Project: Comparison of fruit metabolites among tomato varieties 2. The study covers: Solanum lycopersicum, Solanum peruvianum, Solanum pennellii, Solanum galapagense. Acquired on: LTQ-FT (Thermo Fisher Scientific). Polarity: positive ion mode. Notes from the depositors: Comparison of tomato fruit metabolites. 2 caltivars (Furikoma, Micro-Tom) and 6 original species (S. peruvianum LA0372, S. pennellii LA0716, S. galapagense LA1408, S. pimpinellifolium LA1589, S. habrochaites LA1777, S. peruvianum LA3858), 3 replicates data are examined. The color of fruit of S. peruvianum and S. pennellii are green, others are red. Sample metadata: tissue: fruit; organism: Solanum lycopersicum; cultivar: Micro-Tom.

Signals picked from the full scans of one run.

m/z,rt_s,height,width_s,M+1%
774.568,2246,1.5e4,106,-
541.276,2246,1.0e4,20,-
785.579,2246,7.8e3,14,-
782.504,2246,5.5e3,13,-
469.347,2247,9.3e3,32,-
253.086,2249,1.7e4,133,-
612.210,2249,5.5e3,20,-
545.946,2253,8.6e3,38,-
810.449,2253,6.3e3,35,-
379.043,2255,8.4e3,53,-
695.467,2256,1.1e4,58,-
288.254,2258,3.0e4,7,-
810.601,2258,7.9e3,49,-
266.233,2260,3.7e4,7,-
142.098,2260,2.7e4,9,-
309.998,2260,1.6e4,25,-
143.118,2260,9.6e3,12,-
775.571,2260,8.6e3,22,-
469.348,2260,7.1e3,16,-
327.272,2260,6.9e3,14,-
307.997,2260,4.9e3,16,-
610.297,2262,1.2e4,45,-
271.188,2262,1.0e4,47,-
609.241,2262,8.4e3,16,-
609.311,2262,8.0e3,18,-
541.283,2264,3.0e4,53,-
381.036,2264,2.0e4,19,-
198.185,2264,1.0e4,39,-
780.586,2264,7.6e3,44,-
782.541,2265,3.3e4,34,-
478.300,2267,1.1e4,8,-
786.605,2270,4.4e4,156,-
478.287,2270,2.7e4,12,-
239.212,2270,1.7e4,31,-
332.280,2270,1.6e4,8,-
343.267,2270,1.4e4,20,-
380.037,2270,1.2e4,26,-
308.001,2272,1.9e4,59,-
309.998,2272,1.9e4,51,-
1101.661,2272,1.1e4,37,-
812.422,2274,1.1e4,29,-
249.206,2275,3.4e4,49,24
810.884,2275,9.5e3,42,-
540.623,2275,7.4e3,24,-
416.215,2277,4.1e4,7,-
266.233,2277,3.4e4,43,-
446.255,2279,1.8e4,14,-
460.271,2279,1.6e4,14,-
611.277,2279,6.3e3,10,-
415.207,2280,7.8e4,10,-
867.375,2280,5.9e4,10,49
1196.782,2280,3.2e4,12,64
432.233,2280,2.6e4,7,-
502.281,2280,2.4e4,10,-
1018.022,2280,1.4e4,8,-
846.425,2280,1.4e4,12,-
236.185,2282,6.8e4,8,-
649.388,2282,3.0e4,10,-
358.369,2282,2.2e4,9,-
453.169,2282,1.4e4,14,-
432.233,2284,2.5e4,7,-
790.226,2284,1.3e4,14,-
1023.457,2284,9.9e3,14,-
541.284,2287,2.2e4,10,-
818.918,2287,1.0e4,23,-
469.347,2291,1.0e4,17,-
1125.691,2291,9.7e3,33,-
781.578,2291,6.0e3,16,-
345.282,2291,5.7e3,18,-
810.450,2292,5.6e3,13,-
224.186,2294,1.1e4,14,-
810.382,2296,1.3e4,51,-
784.561,2298,6.6e3,27,-
540.604,2302,1.9e4,27,-
688.421,2302,1.5e4,28,-
1103.707,2302,1.4e4,65,-
786.586,2302,1.1e4,25,-
758.553,2302,9.2e3,35,-
609.311,2302,7.7e3,23,-
1118.688,2302,7.4e3,27,-
611.275,2302,5.3e3,27,-
249.206,2303,2.7e4,14,-
781.541,2303,1.3e4,51,-
810.436,2303,1.2e4,87,83
327.272,2303,7.7e3,23,-
1120.733,2305,1.2e4,22,-
143.118,2305,8.3e3,16,-
236.184,2307,7.2e4,20,-
1495.781,2307,1.0e4,13,-
785.579,2307,8.4e3,21,-
376.050,2307,6.4e3,32,-
784.613,2310,4.4e3,16,-
782.541,2312,3.4e4,21,-
249.206,2312,3.2e4,13,-
239.212,2312,1.3e4,41,-
308.001,2314,1.5e4,14,-
826.525,2314,1.4e4,43,44
541.266,2314,6.1e3,11,-
784.578,2316,5.4e4,385,-
142.098,2316,2.2e4,12,-
